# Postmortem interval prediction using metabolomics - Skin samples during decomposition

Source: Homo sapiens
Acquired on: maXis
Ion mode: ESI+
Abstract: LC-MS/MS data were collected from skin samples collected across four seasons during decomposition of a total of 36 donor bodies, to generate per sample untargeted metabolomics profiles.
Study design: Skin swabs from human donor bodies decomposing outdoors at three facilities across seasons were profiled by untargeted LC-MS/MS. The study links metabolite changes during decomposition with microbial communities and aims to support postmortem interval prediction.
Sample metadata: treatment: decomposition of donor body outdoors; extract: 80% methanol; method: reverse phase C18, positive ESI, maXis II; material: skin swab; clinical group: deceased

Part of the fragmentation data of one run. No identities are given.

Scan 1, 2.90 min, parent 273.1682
 m/z (Th)      Int.
   85.039      0.07
  163.071      0.08
  181.003      0.05
  182.094      0.09
  193.029      0.07
  193.067      0.06
  219.074      0.10
  221.023      0.05
  227.061      0.05
  228.159      0.07
  237.084      0.08
  237.150      0.08
  249.053      0.04
  251.157      0.05
  255.029      0.05
  257.134      0.11
  267.034      0.05
  273.169      1.00

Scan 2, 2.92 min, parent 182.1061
 m/z (Th)      Int.
   97.068      0.14
  107.075      0.34
  109.029      0.54
  123.042      0.34
  125.054      0.37
  141.958      0.48
  142.971      0.29
  153.131      0.57
  159.966      0.11
  161.014      0.51
  163.031      0.51
  163.091      0.33
  163.119      0.35
  164.139      0.50
  165.120      0.38
  175.062      1.00
  176.059      0.34
  177.985      0.35

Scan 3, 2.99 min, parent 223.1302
 m/z (Th)      Int.
   90.976      0.08
   99.042      0.13
  107.057      0.07
  119.082      0.10
  141.050      0.03
  163.121      0.10
  164.129      0.08
  181.115      0.05
  190.036      0.06
  193.088      0.07
  200.952      0.08
  208.037      0.03
  214.996      0.05
  223.128      1.00

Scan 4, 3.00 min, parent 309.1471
 m/z (Th)      Int.
   75.050      0.45
   99.047      0.50
   99.073      0.52
  105.036      1.00
  145.063      0.65
  149.101      0.78
  151.114      0.83
  175.071      0.50
  223.085      0.55
  245.075      0.47
  249.076      0.48
  251.086      0.66
  265.042      0.63
  266.973      0.43
  291.201      0.51
  293.177      0.48
  306.131      0.62
  307.159      0.68

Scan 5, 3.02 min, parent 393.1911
 m/z (Th)      Int.
   85.042      0.10
  165.053      0.05
  185.116      0.14
  186.122      0.05
  189.120      0.06
  195.125      0.07
  209.076      0.06
  233.068      0.22
  233.121      0.05
  237.106      0.07
  265.096      0.11
  287.103      0.07
  289.150      0.06
  291.088      0.05
  317.112      0.06
  331.183      0.06
  340.204      0.08
  393.186      1.00

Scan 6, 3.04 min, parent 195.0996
 m/z (Th)      Int.
  108.095      0.59
  149.064      0.42
  149.097      0.49
  154.058      0.72
  169.120      0.66
  177.025      0.28
  177.097      1.00

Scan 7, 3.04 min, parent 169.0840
 m/z (Th)      Int.
   83.076      0.14
  107.076      0.21
  122.109      0.23
  123.089      0.17
  125.052      0.18
  125.885      0.06
  147.000      0.14
  148.020      0.12
  151.091      0.10
  169.087      1.00

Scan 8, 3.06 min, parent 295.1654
 m/z (Th)      Int.
  105.030      0.04
  121.043      0.03
  139.006      0.04
  139.050      0.11
  153.133      0.04
  161.040      0.03
  177.076      0.03
  179.140      0.03
  197.010      0.03
  203.140      0.03
  206.107      0.03
  243.068      0.04
  249.145      0.04
  277.116      0.03
  279.150      0.02
  293.118      0.04
  293.150      0.04
  295.164      1.00

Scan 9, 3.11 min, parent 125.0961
 m/z (Th)      Int.
   84.885      0.11
   84.964      0.12
   97.075      0.21
  125.093      1.00

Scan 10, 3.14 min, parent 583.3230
 m/z (Th)      Int.
   83.047      0.07
  123.026      0.07
  165.119      0.07
  225.127      0.08
  237.139      0.08
  265.095      0.07
  265.137      0.18
  266.144      0.17
  267.154      0.47
  268.162      0.16
  323.063      0.07
  337.096      0.45
  338.106      0.20
  365.137      0.09
  395.201      0.10
  401.247      0.13
  516.316      0.11
  583.329      1.00

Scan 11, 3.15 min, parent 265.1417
 m/z (Th)      Int.
  107.046      0.01
  115.024      0.01
  135.109      0.01
  147.084      0.01
  149.060      0.02
  171.077      0.01
  190.052      0.01
  195.939      0.01
  199.076      0.02
  205.067      0.03
  206.084      0.01
  207.133      0.02
  209.090      0.01
  209.119      0.02
  249.112      0.08
  249.149      0.02
  263.120      0.01
  265.140      1.00

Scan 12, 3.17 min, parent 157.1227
 m/z (Th)      Int.
   95.078      0.15
   97.080      0.05
   97.103      0.31
  121.089      0.13
  122.105      0.11
  139.114      1.00
  140.117      0.24
  157.126      0.61

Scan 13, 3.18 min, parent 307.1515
 m/z (Th)      Int.
  147.039      0.04
  157.109      0.04
  163.079      0.04
  176.103      0.05
  191.074      0.05
  201.042      0.03
  211.130      0.03
  245.071      0.06
  263.168      0.06
  265.014      0.03
  281.101      0.05
  285.067      0.03
  289.125      0.04
  291.061      0.06
  291.129      0.14
  305.063      0.05
  305.119      0.06
  307.150      1.00

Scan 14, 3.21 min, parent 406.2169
 m/z (Th)      Int.
  107.063      0.05
  133.085      0.08
  153.023      0.06
  188.058      0.05
  233.064      0.05
  247.093      0.07
  265.121      0.06
  283.023      0.05
  283.168      0.08
  309.131      0.05
  312.122      0.05
  331.173      0.07
  337.108      0.07
  374.166      0.06
  395.212      0.08
  403.723      0.08
  404.701      0.07
  406.213      1.00

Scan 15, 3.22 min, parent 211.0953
 m/z (Th)      Int.
   98.989      0.13
   99.042      0.18
  104.916      0.05
  105.022      0.46
  105.037      0.61
  149.028      0.28
  149.058      1.00
  150.067      0.10
  175.110      0.07
  193.115      0.11
  194.087      0.11
  195.077      0.07

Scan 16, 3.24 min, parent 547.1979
 m/z (Th)      Int.
  233.078      0.16
  261.129      0.04
  337.103      1.00
  338.108      0.23

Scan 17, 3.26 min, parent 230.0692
 m/z (Th)      Int.
  105.034      1.00
  106.031      0.05
  149.054      0.21
  150.064      0.20
  151.050      0.04
  160.982      0.08
  163.036      0.04
  175.092      0.05
  179.000      0.07
  180.006      0.07
  181.031      0.07
  184.176      0.08
  197.013      0.17
  198.015      0.13
  207.053      0.07
  211.098      0.09
  212.099      0.40
  215.018      0.19

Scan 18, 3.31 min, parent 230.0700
 m/z (Th)      Int.
  105.035      1.00
  106.046      0.09
  145.014      0.09
  149.060      0.17
  150.064      0.44
  151.065      0.06
  160.987      0.24
  178.981      0.08
  181.040      0.07
  184.168      0.12
  197.013      0.20
  211.125      0.06
  212.100      0.26
  212.183      0.07
  213.148      0.12
  215.014      0.28
  216.027      0.08
  230.070      0.15

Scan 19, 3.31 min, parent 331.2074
 m/z (Th)      Int.
  105.034      0.08
  145.099      0.03
  149.059      0.22
  150.062      0.05
  165.058      0.02
  165.122      0.02
  215.006      0.02
  225.095      0.02
  233.074      0.02
  267.061      0.02
  277.047      0.02
  284.115      0.02
  294.061      0.02
  303.121      0.02
  315.118      0.03
  329.170      0.07
  329.202      0.04
  331.207      1.00

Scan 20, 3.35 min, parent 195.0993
 m/z (Th)      Int.
  153.835      0.02
  177.107      0.14
  177.131      0.07
  185.083      0.12
  195.099      1.00

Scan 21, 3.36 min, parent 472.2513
 m/z (Th)      Int.
   89.053      0.13
  133.088      0.28
  177.105      0.32
  181.052      0.16
  207.056      0.12
  221.144      0.14
  233.023      0.13
  233.046      0.16
  233.073      0.52
  234.082      0.14
  240.088      0.16
  245.032      0.13
  261.113      1.00
  263.124      0.22
  265.117      0.25
  265.145      0.44
  469.248      0.18
  470.212      0.21

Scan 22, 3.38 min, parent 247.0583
 m/z (Th)      Int.
   97.100      0.22
   99.064      0.20
  124.090      0.25
  149.060      0.27
  183.104      0.24
  189.113      0.59
  209.072      0.25
  211.118      0.30
  211.161      0.21
  213.018      0.22
  229.101      0.17
  233.064      0.27
  245.121      0.24
  247.059      1.00

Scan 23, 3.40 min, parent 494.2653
 m/z (Th)      Int.
   89.059      0.20
   91.063      0.18
  133.087      0.51
  149.054      0.25
  189.093      0.19
  205.088      0.16
  233.070      0.28
  267.050      0.15
  277.077      0.18
  278.074      0.16
  282.139      0.17
  282.175      0.14
  283.159      0.40
  303.022      0.24
  311.071      0.15
  452.241      0.17
  459.093      0.16
  494.272      1.00

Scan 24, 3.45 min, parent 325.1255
 m/z (Th)      Int.
  111.063      0.10
  157.122      0.08
  183.086      0.10
  193.124      0.12
  205.084      0.14
  225.050      0.08
  231.093      0.08
  233.151      0.14
  265.109      0.14
  265.258      0.08
  269.112      0.09
  273.188      0.08
  286.083      0.08
  289.172      0.09
  309.185      0.12
  323.144      0.14
  323.188      0.19
  325.126      1.00

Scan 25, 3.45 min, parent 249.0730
 m/z (Th)      Int.
  129.014      0.14
  129.054      0.38
  130.976      0.02
  155.110      0.06
  180.046      0.03
  191.074      0.05
  203.143      0.05
  209.066      0.04
  231.064      0.08
  249.070      1.00

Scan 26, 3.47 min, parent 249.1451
 m/z (Th)      Int.
   91.113      0.01
  129.055      0.10
  173.097      0.04
  174.959      0.03
  183.098      0.03
  191.096      0.03
  213.151      0.02
  231.097      0.05
  231.142      0.02
  233.159      0.04
  249.143      1.00

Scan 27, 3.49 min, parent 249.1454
 m/z (Th)      Int.
  105.041      0.07
  112.995      0.08
  129.069      0.06
  174.980      0.06
  180.848      0.04
  190.061      0.08
  203.126      0.05
  231.053      0.08
  249.145      1.00

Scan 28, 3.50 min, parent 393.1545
 m/z (Th)      Int.
  149.024      0.07
  160.979      0.06
  175.065      0.06
  185.118      0.10
  189.131      0.05
  215.146      0.06
  227.004      0.06
  233.016      0.07
  233.074      0.40
  239.116      0.07
  277.074      0.18
  296.106      0.07
  314.048      0.07
  337.085      0.07
  363.208      0.06
  391.177      0.06
  391.216      0.12
  393.151      1.00

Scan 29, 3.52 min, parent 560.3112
 m/z (Th)      Int.
   89.058      0.23
  132.898      0.14
  133.045      0.19
  133.087      0.55
  144.074      0.15
  167.074      0.22
  177.112      0.99
  233.077      0.26
  249.149      0.18
  265.159      0.15
  279.151      0.15
  283.167      0.30
  309.169      0.27
  327.196      0.26
  337.105      1.00
  347.150      0.22
  523.145      0.18
  560.306      0.82

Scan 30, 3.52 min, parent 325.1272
 m/z (Th)      Int.
  100.121      0.08
  101.062      0.07
  109.106      0.07
  121.107      0.11
  123.076      0.10
  189.100      0.07
  197.052      0.06
  200.169      0.07
  259.013      0.06
  265.108      0.10
  282.178      0.07
  291.198      0.06
  306.104      0.07
  306.181      0.08
  307.186      0.11
  308.158      0.08
  323.176      0.22
  325.126      1.00
